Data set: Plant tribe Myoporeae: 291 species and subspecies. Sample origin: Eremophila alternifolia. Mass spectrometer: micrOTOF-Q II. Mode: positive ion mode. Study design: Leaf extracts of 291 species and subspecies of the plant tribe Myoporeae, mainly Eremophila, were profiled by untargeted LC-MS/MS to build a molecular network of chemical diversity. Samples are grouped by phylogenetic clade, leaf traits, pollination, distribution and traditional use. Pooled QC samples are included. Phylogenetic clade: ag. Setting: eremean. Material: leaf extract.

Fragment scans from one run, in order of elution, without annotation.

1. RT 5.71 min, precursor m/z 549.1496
#mz Intensity
309.071 139
339.087 128
363.090 185
375.084 225
393.094 770
394.098 254
411.107 1000
412.110 226
441.118 90
459.123 100
465.112 239
466.113 90
483.128 258
495.125 497
496.122 146
513.142 221
514.137 88
531.147 151

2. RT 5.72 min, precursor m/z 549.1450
#mz Intensity
309.077 178
363.086 355
364.084 121
375.084 228
393.095 974
394.099 331
411.108 1000
412.110 307
413.116 126
429.123 146
465.119 334
466.119 153
483.124 251
495.128 618
496.131 221
513.139 315
514.148 141
531.144 148

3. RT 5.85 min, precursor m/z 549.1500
#mz Intensity
363.085 753
381.093 918
393.095 570
399.103 305
405.095 347
411.106 826
423.107 444
429.115 749
435.108 493
441.115 697
453.117 1000
459.098 304
465.111 398
477.119 660
483.132 439
495.133 763
513.141 769
531.150 389

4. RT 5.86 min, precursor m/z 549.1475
#mz Intensity
363.084 725
381.095 777
393.096 803
399.110 336
405.097 360
411.109 455
423.107 429
429.116 977
435.107 476
441.116 768
453.117 792
454.122 368
465.121 558
477.115 583
483.132 327
495.129 1000
513.135 704
531.155 449

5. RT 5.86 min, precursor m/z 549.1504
#mz Intensity
363.089 532
381.099 762
393.097 701
399.111 320
411.108 796
423.107 354
429.119 1000
435.106 583
441.120 728
453.118 754
465.108 555
477.125 399
483.127 413
495.130 847
496.136 333
513.136 997
514.140 419
531.147 695

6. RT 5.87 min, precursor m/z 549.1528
#mz Intensity
363.084 999
381.098 917
393.099 573
411.105 973
429.117 1000
430.123 391
435.109 668
441.117 784
447.123 317
453.118 932
459.104 394
465.114 497
477.118 562
483.125 528
495.127 915
496.131 340
513.137 887
531.153 557

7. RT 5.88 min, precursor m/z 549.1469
#mz Intensity
363.085 987
381.095 708
393.095 823
399.107 474
411.105 841
423.109 328
429.115 1000
435.112 679
441.117 640
453.116 717
465.115 534
477.119 564
483.130 467
495.127 784
496.134 350
513.131 815
514.136 308
531.156 590

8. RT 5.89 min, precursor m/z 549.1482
#mz Intensity
363.082 739
381.097 891
393.097 718
405.094 432
411.106 757
423.099 426
429.110 930
435.109 495
441.117 806
453.117 996
459.106 365
465.114 419
477.118 640
483.124 468
495.128 563
496.134 360
513.138 1000
531.152 464

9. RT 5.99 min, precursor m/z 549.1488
#mz Intensity
363.085 1000
381.097 852
393.097 656
399.108 354
411.111 631
423.110 341
429.118 861
430.112 319
435.103 703
441.115 710
453.114 751
465.110 415
477.118 656
483.130 360
495.133 813
513.139 990
514.141 382
531.159 522

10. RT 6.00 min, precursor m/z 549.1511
#mz Intensity
321.074 363
363.084 848
381.098 897
393.098 746
411.105 769
423.107 414
429.116 838
435.113 595
441.116 856
442.114 388
453.115 1000
465.123 516
477.116 689
483.131 361
495.129 777
513.137 823
514.143 372
531.150 500

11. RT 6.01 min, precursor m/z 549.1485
#mz Intensity
309.074 417
363.087 582
381.095 1000
393.096 711
405.092 343
411.106 730
423.105 365
429.117 825
435.109 522
441.115 706
453.115 867
454.113 286
465.124 400
477.118 479
483.130 316
495.127 782
513.142 707
531.148 620

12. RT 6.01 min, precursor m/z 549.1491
#mz Intensity
309.076 299
363.086 762
381.094 850
393.098 582
399.108 350
411.107 507
423.107 417
429.116 1000
435.106 508
441.117 747
453.117 856
465.118 424
477.116 536
483.125 336
495.129 819
513.135 827
514.143 312
531.150 509

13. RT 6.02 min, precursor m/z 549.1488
#mz Intensity
363.084 948
381.097 960
393.093 544
399.103 359
405.095 338
411.105 682
423.109 415
429.116 1000
435.107 629
441.118 685
453.119 872
454.122 394
465.115 514
477.120 545
483.126 409
495.129 848
513.139 751
531.148 552

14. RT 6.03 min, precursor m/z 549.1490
#mz Intensity
321.072 319
363.085 685
381.098 837
393.098 673
405.097 300
411.106 670
423.108 426
429.116 951
435.108 509
441.115 786
453.119 1000
465.116 436
477.121 504
483.128 317
495.127 815
513.140 791
514.143 318
531.146 501

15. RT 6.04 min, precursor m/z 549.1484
#mz Intensity
309.079 352
321.077 346
363.085 850
381.098 960
393.096 528
399.106 438
411.105 661
423.108 519
429.117 1000
435.108 652
441.117 915
453.118 983
465.117 483
477.116 567
483.127 446
495.128 815
513.138 963
531.152 509

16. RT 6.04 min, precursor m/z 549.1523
#mz Intensity
321.075 310
363.085 956
381.097 958
393.099 742
399.110 330
405.102 368
411.106 575
423.109 455
429.116 1000
435.107 649
441.118 730
453.117 971
465.116 501
477.118 619
483.123 408
495.129 738
513.138 935
531.146 583

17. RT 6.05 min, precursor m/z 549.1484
#mz Intensity
363.085 764
381.096 1000
393.095 644
399.104 285
405.096 341
411.107 510
423.108 414
429.115 688
435.114 395
441.116 619
453.119 855
465.113 487
477.114 558
483.129 441
495.129 805
513.140 923
514.137 302
531.150 535

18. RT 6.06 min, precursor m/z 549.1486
#mz Intensity
363.086 730
381.098 993
393.096 600
399.109 393
405.095 319
411.105 841
423.112 427
429.115 1000
435.109 702
441.113 867
453.117 871
465.120 471
477.116 568
483.131 465
495.126 998
513.137 920
514.140 355
531.146 559

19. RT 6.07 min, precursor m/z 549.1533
#mz Intensity
363.085 701
381.096 1000
393.096 600
399.107 359
405.098 397
411.107 657
423.108 442
429.117 905
435.109 597
441.114 691
453.116 915
454.125 280
465.118 500
477.118 612
483.123 420
495.131 877
513.136 967
531.150 551

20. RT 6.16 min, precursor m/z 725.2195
#mz Intensity
85.032 84
129.054 141
147.066 252
162.053 46
201.104 50
271.062 1000
272.063 152
433.115 231

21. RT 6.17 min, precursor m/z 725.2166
#mz Intensity
71.048 66
85.030 66
129.051 109
147.066 206
171.064 45
271.060 1000
272.064 215
433.113 140
434.117 64

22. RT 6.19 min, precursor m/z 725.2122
#mz Intensity
85.028 118
147.064 90
249.112 46
271.058 1000
272.065 127
433.116 206

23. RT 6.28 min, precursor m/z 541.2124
#mz Intensity
81.070 130
85.064 56
97.024 53
111.042 84
121.098 60
139.112 57
145.049 86
149.096 1000
167.108 471
168.111 58
176.111 74
177.053 130
195.063 62
293.137 130
311.148 365
312.146 114
329.157 317
330.151 94

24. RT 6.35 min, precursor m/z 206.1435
#mz Intensity
91.052 62
99.046 51
119.076 45
132.018 59
148.075 440
148.988 55
149.080 198
150.088 53
162.092 1000
163.098 607
164.102 259

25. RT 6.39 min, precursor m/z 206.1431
#mz Intensity
90.044 52
91.052 168
118.039 52
119.046 100
121.023 45
148.075 528
149.084 184
162.091 926
163.099 1000
164.101 116
165.107 61
179.077 61
190.117 116

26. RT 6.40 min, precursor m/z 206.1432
#mz Intensity
91.055 110
115.050 107
147.086 75
148.077 631
149.081 424
150.086 150
162.091 1000
163.098 875
164.104 328
190.125 117

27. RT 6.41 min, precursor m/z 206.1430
#mz Intensity
91.053 198
117.083 82
119.048 122
132.033 119
148.077 582
149.024 129
149.083 360
162.090 1000
163.098 934
164.109 211
191.129 81
193.149 91

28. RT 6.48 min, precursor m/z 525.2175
#mz Intensity
77.041 46
79.055 43
121.103 106
149.096 1000
150.099 149
167.105 246
168.144 50
177.085 48
179.074 88
180.069 104
197.083 72
237.157 50
293.136 252
294.145 90
311.148 389
312.153 72

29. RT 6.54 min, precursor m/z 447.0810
#mz Intensity
269.083 274
270.090 49
271.061 1000
272.063 286
273.056 64
287.053 95

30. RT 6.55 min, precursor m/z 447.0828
#mz Intensity
269.083 127
270.077 57
271.060 1000
272.064 162
287.055 58

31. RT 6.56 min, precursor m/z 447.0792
#mz Intensity
269.085 126
270.079 49
271.059 1000
272.060 129

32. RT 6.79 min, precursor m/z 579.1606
#mz Intensity
71.049 59
85.027 167
129.053 78
271.061 1000
272.066 118
273.074 41

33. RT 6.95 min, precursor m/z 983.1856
#mz Intensity
177.058 60
464.177 51
477.097 511
478.096 157
507.113 1000
508.121 187
508.193 100
508.407 55

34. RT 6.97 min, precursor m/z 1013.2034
#mz Intensity
507.117 1000
508.111 285
509.117 130
534.286 48
652.766 61

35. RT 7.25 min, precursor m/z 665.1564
#mz Intensity
71.048 42
85.026 83
127.042 68
129.057 57
145.049 84
146.054 42
231.046 127
232.054 44
271.060 1000
272.061 196
519.114 145
520.120 48

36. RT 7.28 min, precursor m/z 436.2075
#mz Intensity
66.042 47
71.050 56
85.027 69
105.019 122
127.039 93
128.062 42
135.118 120
153.127 1000
154.130 75
155.138 41
273.117 46

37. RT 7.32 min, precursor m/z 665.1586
#mz Intensity
85.028 75
127.040 66
145.051 80
159.031 45
271.059 1000
272.064 189
519.117 145

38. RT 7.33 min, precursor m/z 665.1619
#mz Intensity
71.048 41
85.027 80
127.036 54
145.049 85
231.050 42
271.060 1000
272.065 144
273.066 45
519.112 153

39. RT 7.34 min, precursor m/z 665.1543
#mz Intensity
85.029 57
109.029 45
127.037 97
145.050 63
271.058 1000
272.062 178
519.113 150
519.191 47
520.126 50

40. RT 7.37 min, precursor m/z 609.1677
#mz Intensity
71.053 63
85.025 103
129.054 122
177.055 54
207.069 78
209.119 45
301.069 1000
301.181 50
302.069 240
303.060 66

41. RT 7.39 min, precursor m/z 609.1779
#mz Intensity
71.066 66
85.026 101
147.064 101
207.064 156
207.148 41
301.068 1000
301.163 91
302.081 145

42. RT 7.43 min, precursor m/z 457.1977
#mz Intensity
69.068 54
107.084 66
109.098 46
121.101 57
127.040 73
133.100 1000
134.103 75
135.080 77
137.096 674
138.112 61
147.113 90
149.131 105
163.146 67
173.133 67
191.143 553
192.146 135
209.155 166
380.095 45

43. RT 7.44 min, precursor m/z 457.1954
#mz Intensity
91.051 42
107.087 155
109.061 51
110.100 41
115.041 57
121.102 50
127.040 115
133.101 1000
134.104 117
135.081 101
137.096 917
138.099 101
149.130 149
191.142 725
192.147 93
209.156 82
251.167 45

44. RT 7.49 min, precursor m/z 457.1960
#mz Intensity
85.027 59
107.086 88
123.080 40
133.102 1000
134.105 101
135.082 79
137.096 737
137.139 41
138.098 81
147.116 44
149.133 131
163.145 57
173.133 62
191.143 754
192.146 121
209.155 60
231.084 46

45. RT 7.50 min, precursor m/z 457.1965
#mz Intensity
107.086 85
133.101 1000
134.103 127
135.082 85
137.095 762
138.105 49
149.135 96
173.136 55
191.142 792
192.143 197
209.147 51

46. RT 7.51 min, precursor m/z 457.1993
#mz Intensity
107.085 89
121.101 48
133.101 1000
134.104 121
135.082 47
137.095 466
149.133 84
173.132 58
191.142 505
192.146 60
209.157 51

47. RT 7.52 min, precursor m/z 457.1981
#mz Intensity
107.087 68
109.072 48
109.097 62
121.097 58
127.037 58
133.101 1000
134.103 95
135.080 77
137.097 595
149.133 120
163.149 48
191.143 743
192.146 135
209.152 77

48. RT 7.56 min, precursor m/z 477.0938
#mz Intensity
123.117 62
167.110 55
191.148 60
209.151 63
210.151 63
213.175 56
274.145 57
301.070 1000
301.138 165
302.073 120

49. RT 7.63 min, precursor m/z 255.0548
#mz Intensity
91.051 55
105.048 65
107.086 60
133.098 94
183.045 141
184.050 172
186.066 75
197.108 66
211.051 69
212.047 90
213.087 50
223.039 70
225.059 64
239.030 66
240.040 1000
241.046 143

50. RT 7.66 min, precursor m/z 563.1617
#mz Intensity
71.045 51
85.029 54
147.067 45
255.064 1000
256.070 156
257.072 52
417.120 212
418.135 62

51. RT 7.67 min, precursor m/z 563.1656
#mz Intensity
85.033 59
129.051 77
177.057 43
207.066 46
255.064 1000
256.077 134
417.114 393
418.110 101
435.334 46

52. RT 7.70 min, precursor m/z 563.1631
#mz Intensity
85.028 123
129.057 78
255.064 1000
256.064 197
417.113 421
418.125 69
418.167 64

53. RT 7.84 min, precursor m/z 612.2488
#mz Intensity
175.048 52
207.064 1000
208.068 107
369.116 279
369.155 173
370.125 81

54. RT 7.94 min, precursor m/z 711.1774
#mz Intensity
147.042 159
163.040 553
177.053 108
393.100 234
409.090 117
411.105 1000
412.108 182
427.097 121
429.118 268
465.103 101
495.129 317
531.165 115
621.160 127
657.156 152
675.162 192
693.175 241
694.171 116
711.186 438

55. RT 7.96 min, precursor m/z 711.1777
#mz Intensity
147.044 148
163.037 458
164.045 111
393.093 171
409.093 94
411.105 1000
412.115 236
427.097 258
429.127 174
495.127 209
531.144 182
603.153 100
627.137 165
657.165 157
658.161 95
675.161 248
676.173 93
693.167 273

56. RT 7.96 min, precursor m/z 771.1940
#mz Intensity
207.065 1000
208.066 80
391.084 93
410.114 61
427.103 790
428.101 169
445.111 152
447.120 70
511.122 139
663.145 79
681.454 64
687.154 64
717.182 142
735.186 127
736.198 67
753.189 161
754.218 143
771.205 341

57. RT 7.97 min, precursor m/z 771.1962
#mz Intensity
207.066 963
208.068 105
409.094 134
410.083 78
427.101 1000
428.099 234
445.109 153
511.127 123
547.145 84
633.171 93
681.172 118
687.184 86
717.191 173
718.178 75
735.209 193
736.189 77
753.204 299
754.219 160

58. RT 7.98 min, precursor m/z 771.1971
#mz Intensity
207.065 1000
208.068 100
355.079 103
409.092 163
427.102 891
428.108 197
445.107 194
511.116 74
633.157 100
681.183 96
687.167 69
717.175 101
718.165 69
735.186 245
736.188 75
753.199 297
754.201 160
771.205 410

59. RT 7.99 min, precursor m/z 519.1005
#mz Intensity
85.028 160
97.029 56
99.043 59
105.016 72
109.033 72
127.038 149
145.048 77
159.028 79
231.050 50
271.060 1000
272.064 217
311.145 42

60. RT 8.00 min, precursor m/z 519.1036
#mz Intensity
69.033 65
85.028 106
97.025 46
109.028 252
127.042 113
145.051 103
147.071 57
159.026 99
161.028 45
177.066 41
231.057 65
271.059 1000
272.068 85

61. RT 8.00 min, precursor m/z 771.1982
#mz Intensity
207.065 1000
208.069 92
379.080 71
409.086 170
427.102 935
428.105 195
445.111 212
446.116 67
511.132 79
633.161 64
681.182 122
682.187 57
687.164 68
717.180 140
735.188 198
736.172 69
753.191 291
754.203 154

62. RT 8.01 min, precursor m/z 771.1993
#mz Intensity
207.065 1000
208.070 104
379.078 54
409.093 137
427.100 821
428.111 202
445.113 269
511.120 82
633.150 84
681.185 74
717.182 123
718.191 88
735.195 187
736.202 109
753.200 269
754.206 158
755.209 57
771.208 399

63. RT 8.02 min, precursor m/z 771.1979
#mz Intensity
207.064 1000
208.070 76
409.090 154
427.103 755
428.103 187
445.109 197
511.122 94
547.138 50
681.190 88
682.170 61
687.174 63
717.173 124
735.190 196
735.291 50
736.182 78
753.209 229
754.202 122
771.208 382

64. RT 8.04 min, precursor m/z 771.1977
#mz Intensity
207.065 1000
208.066 117
379.083 69
409.088 203
427.101 943
428.105 173
445.111 230
446.131 103
511.127 68
547.143 70
633.165 81
681.182 73
705.190 59
717.178 133
735.194 176
753.195 420
754.198 154
771.208 460

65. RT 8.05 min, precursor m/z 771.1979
#mz Intensity
207.065 1000
208.071 109
355.074 77
409.091 152
410.093 55
427.101 761
428.108 137
445.117 235
511.133 85
547.142 64
633.160 84
681.167 89
687.168 73
717.197 96
735.190 182
736.190 85
753.197 269
754.202 148

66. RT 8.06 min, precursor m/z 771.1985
#mz Intensity
207.064 1000
208.068 85
355.082 57
409.090 136
427.100 785
428.103 157
445.109 219
446.109 69
511.121 95
633.157 60
681.175 110
717.172 114
718.184 66
735.193 153
736.201 65
753.201 269
754.201 138
771.206 386

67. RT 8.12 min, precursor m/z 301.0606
#mz Intensity
67.053 112
71.009 96
81.069 178
85.064 620
107.087 90
119.081 112
121.031 125
137.134 160
138.137 111
147.080 125
163.074 100
205.123 105
230.051 125
249.147 186
258.063 149
285.034 311
286.049 1000
287.053 191

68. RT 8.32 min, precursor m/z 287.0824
#mz Intensity
81.069 52
91.054 1000
92.059 132
95.088 55
121.097 43
167.030 55
213.090 354
214.093 42
226.063 120
240.072 42
241.087 224

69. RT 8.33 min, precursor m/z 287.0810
#mz Intensity
91.054 1000
92.057 101
167.036 129
213.089 374
214.096 43
226.061 74
241.085 166
242.088 42

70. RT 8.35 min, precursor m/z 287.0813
#mz Intensity
91.054 1000
92.057 89
167.035 143
213.091 455
214.096 80
226.064 153
241.085 231
269.079 40

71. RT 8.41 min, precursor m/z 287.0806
#mz Intensity
91.054 1000
92.060 45
167.034 126
213.091 333
214.094 62
226.064 124
240.086 42
241.084 211
242.089 47
269.080 69

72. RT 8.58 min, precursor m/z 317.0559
#mz Intensity
85.063 67
99.044 54
100.108 66
109.121 68
274.050 66
301.033 74
302.041 1000
303.051 249

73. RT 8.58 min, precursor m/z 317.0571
#mz Intensity
83.058 51
85.063 40
163.074 45
165.027 48
183.064 42
255.062 58
301.030 54
302.043 1000
303.066 154
304.035 62
317.062 512

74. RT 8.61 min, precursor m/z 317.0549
#mz Intensity
274.045 42
301.035 57
302.041 1000
303.044 151
